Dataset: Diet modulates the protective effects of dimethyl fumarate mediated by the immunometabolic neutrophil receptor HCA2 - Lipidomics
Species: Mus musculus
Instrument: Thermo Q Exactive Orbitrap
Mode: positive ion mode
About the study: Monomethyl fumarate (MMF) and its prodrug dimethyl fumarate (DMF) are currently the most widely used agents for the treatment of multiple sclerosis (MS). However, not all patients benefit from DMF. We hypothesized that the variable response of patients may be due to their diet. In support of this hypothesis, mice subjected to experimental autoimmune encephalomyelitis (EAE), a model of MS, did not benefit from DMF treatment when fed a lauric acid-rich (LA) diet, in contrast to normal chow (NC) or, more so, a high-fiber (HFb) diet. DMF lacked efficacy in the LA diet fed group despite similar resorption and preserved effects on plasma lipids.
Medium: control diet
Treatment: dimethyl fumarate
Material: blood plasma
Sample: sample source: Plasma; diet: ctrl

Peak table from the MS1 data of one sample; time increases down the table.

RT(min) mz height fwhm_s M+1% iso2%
7.34 803.603 1.7e6 14 - -
7.34 829.678 8.8e5 17 79 36
7.34 850.592 6.2e5 29 60 -
7.34 764.518 5.1e5 19 41 -
7.34 851.659 3.5e5 11 60 -
7.34 805.615 2.9e5 11 - -
7.34 718.498 2.8e5 26 129 -
7.36 812.520 8.8e5 12 56 -
7.36 1124.499 3.7e5 15 58 -
7.36 621.488 2.9e5 19 44 -
7.36 1554.106 2.6e5 12 - -
7.36 760.580 2.6e5 12 - -
7.39 920.537 5.9e6 13 53 20
7.39 774.563 5.0e6 13 52 -
7.39 868.522 1.8e6 13 55 -
7.39 796.545 1.2e6 13 - -
7.39 937.526 1.2e6 13 - -
7.39 988.524 1.1e6 15 53 -
7.39 1682.110 1.0e6 9 120 65
7.39 762.505 9.5e5 11 41 -
7.39 910.507 8.0e5 12 48 32
7.39 1056.512 6.9e5 15 63 -
7.39 853.049 4.7e5 9 - -
7.39 703.822 3.5e5 15 115 -
7.39 934.553 3.1e5 13 70 -
7.39 828.044 3.1e5 12 - -
7.39 1069.232 2.3e5 17 - -
7.39 1197.553 2.3e5 12 - -
7.39 830.439 2.0e5 11 - -
7.44 630.445 3.9e6 13 33 6
7.44 870.521 3.1e6 17 46 -
7.44 1660.128 1.0e6 12 96 38
7.44 1632.094 1.0e6 10 146 -
7.44 1611.113 9.8e5 10 - -
7.44 590.480 7.4e5 12 - -
7.44 780.627 7.3e5 13 - -
7.44 889.618 7.0e5 13 52 -
7.44 780.493 5.6e5 12 - -
7.44 1006.495 4.4e5 21 - -
7.44 1242.826 4.3e5 10 - -
7.44 839.600 3.7e5 12 - -
7.44 1046.719 3.6e5 20 117 -
7.44 924.265 3.4e5 13 - -
7.44 888.621 3.0e5 13 - -
7.44 841.557 3.0e5 12 - -
7.44 571.372 2.9e5 10 - -
7.44 719.168 2.8e5 16 - -
7.44 631.489 2.6e5 21 - -
7.44 780.648 2.5e5 10 - -
7.44 590.454 2.4e5 13 - -
7.44 860.490 2.3e5 14 69 -
7.44 803.660 2.3e5 21 - -
7.44 1217.816 2.3e5 10 - -
7.44 872.574 2.0e5 38 - -
7.44 698.433 2.0e5 13 - -
7.49 727.573 4.0e6 17 43 13
7.49 742.536 1.4e6 23 47 12
7.49 429.372 1.3e6 17 35 -
7.49 749.555 1.1e6 18 42 15
7.49 780.478 7.0e5 14 - -
7.49 760.199 4.3e5 12 70 -
7.49 810.592 4.0e5 18 - -
7.49 784.565 4.0e5 17 - -
7.49 939.511 3.6e5 10 - -
7.49 655.490 2.7e5 16 - -
7.49 1533.065 2.5e5 10 - -
7.49 625.443 2.2e5 10 - -
7.49 828.603 2.1e5 32 - -
7.49 1074.482 2.0e5 12 - -
7.53 752.519 6.9e6 18 47 -
7.53 623.502 4.0e6 15 42 14
7.53 900.558 1.5e6 12 57 17
7.53 905.514 1.2e6 9 59 -
7.53 927.495 8.5e5 12 54 -
7.53 884.537 7.2e5 15 39 -
7.53 800.578 6.9e5 22 50 -
7.53 445.366 5.6e5 27 - -
7.53 1024.706 5.1e5 18 76 -
7.53 485.359 4.8e5 14 - -
7.53 848.575 4.5e5 20 44 -
7.53 837.494 3.2e5 22 - -
7.53 768.495 2.6e5 13 - -
7.53 839.551 2.4e5 10 - -
7.56 820.507 1.2e6 15 53 -
7.56 883.531 6.8e5 12 - -
7.56 1474.838 6.0e5 15 - -
7.56 1496.822 4.2e5 15 101 -
7.56 738.646 4.0e5 15 - -
7.56 1491.864 3.8e5 17 - -
7.56 1063.471 2.6e5 14 - -
7.60 826.534 7.3e6 12 52 -
7.60 895.524 6.3e5 9 - -
7.60 689.481 3.8e5 12 - -
7.60 753.589 2.9e5 9 - -
7.60 777.587 2.2e5 12 - -
7.64 846.521 6.7e6 17 41 14
7.64 721.584 4.9e6 14 35 8
7.64 814.534 3.2e6 14 54 -
7.64 794.510 1.6e6 21 57 -
7.64 790.573 1.5e6 14 54 -
7.64 1249.738 1.1e6 12 72 -
7.64 863.509 1.1e6 17 53 -
7.64 743.568 1.1e6 10 45 -
7.64 880.580 8.7e5 17 - -
7.64 1002.693 7.8e5 17 97 -
7.64 649.516 7.5e5 17 - -
7.64 982.496 5.8e5 15 - -
7.64 906.599 5.6e5 14 - -
7.64 719.459 5.5e5 15 - -
7.64 815.597 4.0e5 15 - -
7.69 1512.098 2.4e6 18 72 58
7.69 1534.079 2.4e6 15 102 -
7.69 788.520 2.1e6 15 75 -
7.69 1227.752 1.5e6 12 - -
7.69 1633.096 8.9e5 14 - -
7.69 835.601 8.6e5 15 - -
7.69 804.042 6.8e5 29 - -
7.69 836.493 4.9e5 12 - -
7.73 1584.093 9.1e6 21 107 -
7.73 856.583 9.1e6 35 53 -
7.73 844.521 3.6e6 16 49 -
7.73 808.510 3.0e6 12 - -
7.73 1206.321 2.8e6 16 148 -
7.73 1231.329 1.8e6 17 - -
7.73 913.526 1.7e6 12 - -
7.73 1652.079 1.6e6 12 77 -
7.73 756.609 1.3e6 26 - -
7.73 964.521 1.2e6 15 62 -
7.73 1181.314 1.1e6 15 165 -
7.73 1240.819 1.1e6 9 52 -
7.73 738.502 1.0e6 9 - -
7.73 1584.593 9.5e5 18 - -
7.73 1610.606 9.0e5 15 - -
7.73 886.506 7.8e5 12 84 -
7.73 865.619 7.6e5 18 61 -
7.73 980.681 6.8e5 21 110 -
7.73 1032.509 6.4e5 15 - -
7.73 1658.109 6.3e5 12 - -
7.73 1602.070 6.2e5 12 - -
7.73 910.549 6.0e5 12 - -
7.73 1622.095 6.0e5 24 - -
7.73 1594.083 4.5e5 12 - -
7.73 859.592 4.3e5 12 - -
7.73 1549.101 4.3e5 21 - -
7.73 647.501 4.1e5 12 - -
7.73 597.485 4.1e5 14 - -
7.80 1608.093 3.7e6 15 114 -
7.80 734.574 1.5e6 13 - -
7.80 1596.090 5.3e5 12 135 -
7.80 791.038 2.7e5 17 - -
7.85 818.566 1.1e7 16 50 22
7.85 870.522 2.5e6 13 47 -
7.85 1536.092 2.5e6 20 107 -
7.85 1688.074 2.4e6 18 - -
7.85 741.551 2.1e6 21 - -
7.85 1558.078 2.1e6 13 79 -
7.85 1616.077 1.7e6 23 - -
7.85 764.557 1.6e6 16 59 -
7.85 1709.055 1.6e6 11 90 -
7.85 1582.078 1.3e6 23 100 -
7.85 840.549 1.2e6 23 46 -
7.85 1193.314 9.9e5 16 106 -
7.85 958.664 8.1e5 18 92 -
7.85 1218.324 5.9e5 21 124 -
7.91 903.495 4.4e6 11 44 -
7.91 1639.072 2.4e6 11 94 -
7.91 1718.055 1.8e6 9 - -
7.91 1742.044 1.5e6 15 58 -
7.91 1720.060 1.2e6 18 52 -
7.91 802.592 8.3e5 29 - -
7.91 936.652 6.3e5 22 - -
7.94 1641.089 7.7e6 15 77 53
7.94 1610.106 5.6e6 22 92 -
7.94 1663.069 4.1e6 15 98 86
7.94 1685.052 3.4e6 12 103 79
7.94 1194.321 1.9e6 14 135 -
7.94 1207.831 1.7e6 24 78 -
7.94 715.574 1.6e6 15 39 -
7.94 738.540 1.5e6 11 - -
7.94 825.586 1.5e6 22 - -
7.94 718.536 1.3e6 21 - -
7.94 1648.079 9.5e5 12 136 -
7.94 1087.684 8.9e5 11 - -
7.94 1686.560 8.9e5 18 299 -
7.94 1674.065 8.4e5 24 87 58
7.94 1623.081 5.9e5 12 124 -
7.99 803.603 1.0e7 15 54 -
7.99 1538.112 9.1e6 14 97 50
7.99 872.536 8.9e6 20 51 15
7.99 1195.328 6.7e6 11 133 -
7.99 586.436 5.0e6 11 46 -
7.99 1667.104 5.0e6 14 82 -
7.99 1586.610 4.1e6 11 53 -
7.99 1689.083 2.5e6 14 112 53
7.99 805.052 2.2e6 14 21 -
7.99 1654.095 2.1e6 14 96 -
7.99 1585.603 1.7e6 14 - -
7.99 1573.602 1.7e6 11 142 -
7.99 1576.120 1.5e6 12 - -
7.99 1598.611 1.3e6 8 78 -
7.99 889.525 1.3e6 20 63 -
7.99 1229.828 1.3e6 12 - -
7.99 1197.340 1.3e6 21 - -
7.99 1625.594 1.2e6 11 - -
7.99 1620.100 1.2e6 30 - -
7.99 1977.883 1.2e6 11 - -
7.99 1599.114 1.1e6 27 - -
7.99 841.617 1.1e6 17 63 -
7.99 794.057 1.1e6 14 - -
7.99 1671.079 9.7e5 18 - -
7.99 1230.328 7.7e5 12 - -
7.99 1677.081 7.1e5 33 91 102
7.99 745.478 7.0e5 20 - -
7.99 1244.797 6.9e5 24 - -
7.99 1699.068 6.2e5 27 - -
7.99 1696.067 5.9e5 17 - -
7.99 2040.863 5.8e5 14 - -
7.99 1578.088 4.3e5 12 136 -
8.04 1560.093 5.1e6 18 102 -
8.04 820.523 4.1e6 17 51 -
8.04 885.546 3.6e6 12 69 24
8.04 907.530 3.4e6 15 54 14
8.04 1550.113 2.3e6 12 98 43
8.04 1182.323 1.6e6 14 161 -
8.04 1572.096 1.5e6 21 155 -
8.04 1711.071 1.4e6 21 150 87
8.04 940.521 1.0e6 23 - -
8.04 1603.084 9.5e5 18 - -
8.04 1649.589 8.8e5 18 - -
8.04 1547.087 8.1e5 27 - -
8.04 782.430 7.9e5 12 - -
8.04 792.042 6.6e5 17 - -
8.04 1570.075 6.5e5 27 - -
8.04 1188.323 6.1e5 9 110 -
8.04 930.510 6.1e5 12 - -
8.04 915.141 5.5e5 17 - -
8.04 1658.076 4.6e5 25 - -
8.04 1766.038 4.4e5 15 - -
8.04 1258.808 3.8e5 27 - -
8.04 1738.094 3.5e5 18 - -
8.04 1169.815 3.2e5 25 - -
8.09 852.558 9.2e6 15 50 -
8.09 790.534 3.6e6 18 62 -
8.09 835.532 3.6e6 9 43 -
8.09 764.523 3.0e6 15 49 -
8.09 1617.091 2.7e6 12 95 -
8.09 814.570 1.6e6 12 - -
8.09 844.584 9.9e5 15 - -
8.09 1672.062 6.3e5 17 - -
8.09 862.507 6.3e5 18 - -
8.09 1233.805 4.8e5 15 - -
8.09 1524.109 4.2e5 17 - -
8.15 857.515 3.9e6 12 66 -
8.15 855.569 2.6e6 17 - -
8.15 879.495 1.6e6 12 45 -
8.15 892.627 3.3e5 12 - -
8.15 761.567 2.9e5 12 - -
8.19 882.598 3.4e6 20 54 16
8.19 1476.856 2.0e6 11 84 38
8.19 1493.883 1.0e6 11 77 51
8.19 1648.052 9.0e5 11 84 89
8.19 1604.087 8.2e5 18 - -
8.19 810.525 6.4e5 11 59 -
8.19 829.678 6.0e5 17 52 -
8.19 524.371 3.6e5 14 - -
8.25 623.503 1.1e7 14 47 -
8.25 601.518 1.0e7 14 42 9
8.25 839.552 4.7e6 11 49 15
8.25 816.550 2.8e6 14 - -
8.25 883.531 2.1e6 11 71 -
8.25 879.577 1.9e6 14 50 -
8.25 822.526 1.6e6 14 49 -
8.25 905.513 1.5e6 11 38 -
8.25 1498.838 1.2e6 11 93 53
8.25 607.390 1.1e6 11 - -
8.25 862.549 6.0e5 14 - -
8.25 973.502 5.9e5 11 - -
8.25 922.553 4.6e5 11 - -
8.30 816.588 8.6e6 14 53 -
8.30 740.558 3.6e6 20 41 -
8.30 847.525 2.4e6 8 - -
8.30 859.602 1.8e6 8 - -
8.30 826.591 1.2e6 29 - -
8.30 914.507 6.0e5 11 - -
8.30 864.515 5.5e5 14 - -
8.30 1526.117 5.3e5 8 - -
8.30 715.544 4.9e5 11 - -
8.30 1124.720 3.7e5 11 - -
8.33 740.522 5.4e6 10 - -
8.33 649.516 3.4e6 13 - -
8.38 1550.111 9.4e6 11 87 41
8.38 766.573 4.4e6 14 46 -
8.38 1599.111 2.5e6 19 - -
8.38 1669.107 1.9e6 21 - -
8.42 1624.623 1.0e7 12 - -
8.42 806.692 7.4e6 9 - -
8.42 2417.686 6.7e6 9 157 -
8.42 1576.127 5.8e6 15 92 58
8.42 2420.693 5.6e6 9 - -
8.42 806.423 4.8e6 12 - -
8.42 2025.901 4.6e6 9 179 -
8.42 2014.902 3.7e6 9 196 -
8.42 1221.844 3.5e6 12 - -
8.42 1571.624 3.4e6 12 194 -
8.42 2428.677 3.0e6 12 184 -
8.42 844.518 2.8e6 25 - -
8.42 1984.356 2.4e6 11 - -
8.42 790.576 2.0e6 21 - -
8.42 772.527 2.0e6 12 - -
8.42 716.555 1.9e6 21 - -
8.42 2843.442 1.8e6 9 96 -
8.47 1986.392 1.0e7 12 58 35
8.47 2388.671 9.7e6 12 118 72
8.47 2389.177 9.1e6 12 106 38
8.47 2439.665 8.1e6 12 174 -
8.47 2419.188 5.3e6 9 185 -
8.47 685.559 4.7e6 12 44 -
8.47 1625.128 4.5e6 12 54 -
8.47 2367.199 4.3e6 9 - -
8.47 1934.902 4.2e6 12 - -
8.47 2431.683 3.8e6 12 - -
8.47 2377.668 3.5e6 9 143 108
8.47 2379.183 3.3e6 9 - -
8.47 2314.684 3.3e6 9 - -
8.47 2366.686 3.3e6 9 164 -
8.47 2316.698 3.0e6 10 - -
8.47 2338.187 2.9e6 9 147 -
8.47 2336.680 2.7e6 9 216 -
8.47 1169.845 2.6e6 12 - -
8.47 1974.401 2.5e6 9 231 -
8.47 1963.406 2.4e6 9 268 -
8.47 2418.183 2.2e6 9 - -
8.47 403.026 1.8e6 9 61 -
8.47 403.277 1.5e6 9 - -
8.47 2437.679 1.4e6 12 - -
8.47 2406.681 1.3e6 12 - -
8.47 271.294 9.4e5 9 - -
8.50 1985.888 9.2e6 12 83 -
8.50 1406.138 8.9e6 12 97 39
8.50 1582.613 3.8e6 16 190 -
8.50 2339.690 3.0e6 12 - -
8.50 1531.619 2.6e6 10 - -
8.50 1935.398 2.6e6 12 67 -
8.50 1977.916 2.5e6 12 - -
8.50 805.962 1.9e6 16 - -
8.50 2432.194 1.9e6 12 - -
8.50 2792.951 1.7e6 9 - -
8.50 2422.684 1.4e6 16 - -
8.54 1531.115 8.9e6 18 143 78
8.54 2050.897 6.1e6 10 87 -
8.54 2051.404 5.7e6 10 - -
8.54 1999.898 5.4e6 16 - -
8.54 1636.625 5.3e6 13 224 -
8.54 2453.677 4.9e6 18 165 -
8.54 776.576 4.7e6 18 60 -
8.54 1999.403 4.6e6 10 53 -
8.54 2040.403 3.6e6 16 - -
8.54 1180.334 3.5e6 16 92 -
8.54 2466.692 3.3e6 11 - -
8.54 2049.903 2.4e6 18 - -
8.54 2444.689 1.9e6 16 - -
8.58 1648.123 5.2e6 11 81 -
8.58 1513.096 3.8e6 11 - -
8.58 1660.630 3.8e6 13 - -
8.58 1640.592 2.6e6 22 - -
8.58 1604.085 2.2e6 13 - -
8.58 2011.908 2.0e6 13 - -
8.58 1595.618 2.0e6 18 178 -
8.58 764.562 1.2e6 13 - -
8.58 602.519 1.1e6 13 - -
8.64 599.502 7.2e6 13 - -
8.64 1558.133 3.4e6 13 - -
8.64 1244.339 2.1e6 15 223 -
8.69 896.534 5.0e6 13 - -
8.69 1539.114 4.4e6 16 - -
8.69 742.571 1.7e6 13 - -
8.69 767.575 8.0e5 20 - -
8.75 625.517 6.2e6 16 42 -
8.75 796.583 4.8e6 13 - -
8.75 1610.110 4.4e6 20 114 -
8.75 794.567 4.1e6 16 - -
8.75 1560.094 2.7e6 10 - -
8.80 1586.611 9.5e6 20 - -
8.80 1520.205 7.5e6 13 80 -
8.80 1485.135 2.1e6 13 - -
8.80 793.557 2.1e6 16 - -
8.86 1576.623 1.0e7 10 - -
8.86 2346.189 9.5e6 14 329 -
8.86 1978.896 9.2e6 17 85 54
8.86 1954.905 8.2e6 24 199 -
8.86 1575.116 6.4e6 17 - -
8.86 783.668 6.3e6 17 - -
8.86 2338.174 6.0e6 10 - -
8.86 1965.904 5.4e6 20 214 -
8.86 2356.676 4.7e6 14 165 -
8.86 1195.326 4.1e6 13 153 -
8.86 2749.460 3.3e6 14 - -
8.86 1655.109 2.0e6 13 - -
8.86 391.529 1.3e6 14 - -
8.91 1979.399 7.7e6 14 66 52
